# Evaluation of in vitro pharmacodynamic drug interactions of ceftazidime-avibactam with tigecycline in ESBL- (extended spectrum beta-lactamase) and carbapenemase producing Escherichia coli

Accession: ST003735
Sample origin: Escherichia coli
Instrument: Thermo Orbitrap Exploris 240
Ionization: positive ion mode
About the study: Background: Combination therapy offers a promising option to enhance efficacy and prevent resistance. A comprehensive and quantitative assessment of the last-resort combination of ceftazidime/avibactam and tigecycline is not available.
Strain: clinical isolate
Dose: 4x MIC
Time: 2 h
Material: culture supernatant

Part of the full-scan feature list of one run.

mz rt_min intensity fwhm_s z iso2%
245.1791 1.11 7.0e5 7 - -
88.1119 1.12 9.2e5 31 - -
74.0599 1.14 7.9e5 124 - -
137.1071 1.15 6.5e5 21 - -
155.0813 1.18 2.1e6 20 - -
132.1017 1.21 7.4e6 14 - -
594.3972 1.23 7.5e5 32 - -
566.3653 1.26 6.4e5 29 - -
154.0860 1.32 3.7e6 13 - -
299.2327 1.40 8.7e5 5 - -
304.2995 1.43 3.7e6 31 1 -
333.3342 1.43 2.0e6 31 - -
354.2386 1.43 1.1e6 5 - -
347.2327 1.43 9.3e5 6 - -
251.1414 1.43 6.3e5 19 - -
333.2165 1.44 7.5e5 7 1 -
315.2275 1.44 6.4e5 5 - -
340.2228 1.46 6.0e6 5 1 -
370.2698 1.46 4.5e6 6 1 -
251.1586 1.46 7.3e5 17 - -
341.2068 1.46 6.9e5 5 - -
362.2045 1.46 6.0e5 4 - -
297.2169 1.47 3.0e6 5 1 -
251.1567 1.47 6.5e5 17 - -
154.0861 1.49 5.0e6 10 1 -
327.1911 1.49 1.2e6 6 1 -
359.2173 1.49 9.4e5 4 - -
283.2013 1.49 8.4e5 6 - -
400.2804 1.49 6.9e5 6 - -
301.2119 1.51 2.8e6 6 1 -
356.2541 1.52 4.5e6 5 1 -
195.1126 1.52 2.8e6 5 - -
252.1474 1.52 1.1e6 20 - -
313.1543 1.52 7.5e5 5 - -
144.1018 1.54 5.5e6 5 - -
325.1755 1.54 2.8e6 4 - -
365.1856 1.54 2.2e6 4 - -
467.3224 1.54 2.2e6 5 - -
112.1119 1.54 1.3e6 4 - -
386.2646 1.54 1.2e6 3 - -
357.2018 1.54 8.8e5 4 - -
239.1488 1.54 7.6e5 6 - -
368.2541 1.55 6.7e6 5 1 -
191.1542 1.55 5.8e6 3 - -
287.1963 1.55 4.2e6 5 1 -
363.2276 1.55 3.1e6 4 - -
453.3068 1.55 2.4e6 5 1 -
312.1915 1.55 1.9e6 5 - -
349.2120 1.55 1.4e6 4 - -
372.2490 1.55 1.3e6 5 - -
397.2118 1.55 1.3e6 4 - -
402.2384 1.55 1.2e6 5 - -
335.1962 1.55 1.1e6 5 - -
339.1702 1.55 1.0e6 4 - -
181.1334 1.55 9.6e5 5 - -
317.1855 1.55 8.2e5 6 - -
362.2069 1.55 7.9e5 4 - -
269.1858 1.55 7.3e5 6 - -
179.1541 1.55 7.1e5 6 - -
192.1018 1.57 7.5e6 4 - -
213.1233 1.57 5.7e6 4 1 -
261.1231 1.57 5.6e6 4 - -
243.1702 1.57 5.4e6 4 - -
177.1385 1.57 3.2e6 3 - -
273.1807 1.57 2.4e6 10 1 -
311.1600 1.57 2.0e6 4 - -
274.2739 1.57 1.7e6 3 - -
239.1388 1.57 1.5e6 10 - -
370.2334 1.57 1.3e6 5 - -
294.1809 1.57 1.3e6 4 - -
288.2895 1.57 1.2e6 4 - -
167.0813 1.57 1.2e6 4 - -
251.1752 1.57 9.9e5 3 - -
319.1670 1.57 9.4e5 11 - -
277.1543 1.57 7.2e5 4 - -
295.1627 1.57 7.1e5 3 - -
392.2156 1.57 6.7e5 3 - -
614.4118 1.57 6.4e5 3 - -
384.2491 1.57 6.0e5 4 - -
343.1861 1.57 5.8e5 3 - -
163.1228 1.58 1.5e6 10 - -
211.1228 1.58 8.1e5 3 - -
230.2477 1.60 9.1e5 6 - -
246.2425 1.61 6.6e6 5 1 -
243.1490 1.61 2.2e6 6 1 -
373.1966 1.61 1.1e6 7 1 -
171.1126 1.61 1.1e6 6 - -
86.0599 1.61 7.2e5 11 - -
603.3590 1.63 2.9e6 5 1 -
280.1653 1.63 1.8e6 6 - -
381.1628 1.63 1.5e6 4 - -
397.1368 1.63 9.9e5 4 - -
686.3957 1.63 6.7e5 5 - -
515.3433 1.65 2.2e6 4 - -
359.2173 1.65 1.8e6 5 - -
106.0497 1.65 8.7e5 134 - -
341.1704 1.65 8.7e5 5 - -
170.1174 1.65 5.8e5 5 - -
257.1493 1.66 5.9e6 5 1 -
271.1650 1.66 4.4e6 6 1 -
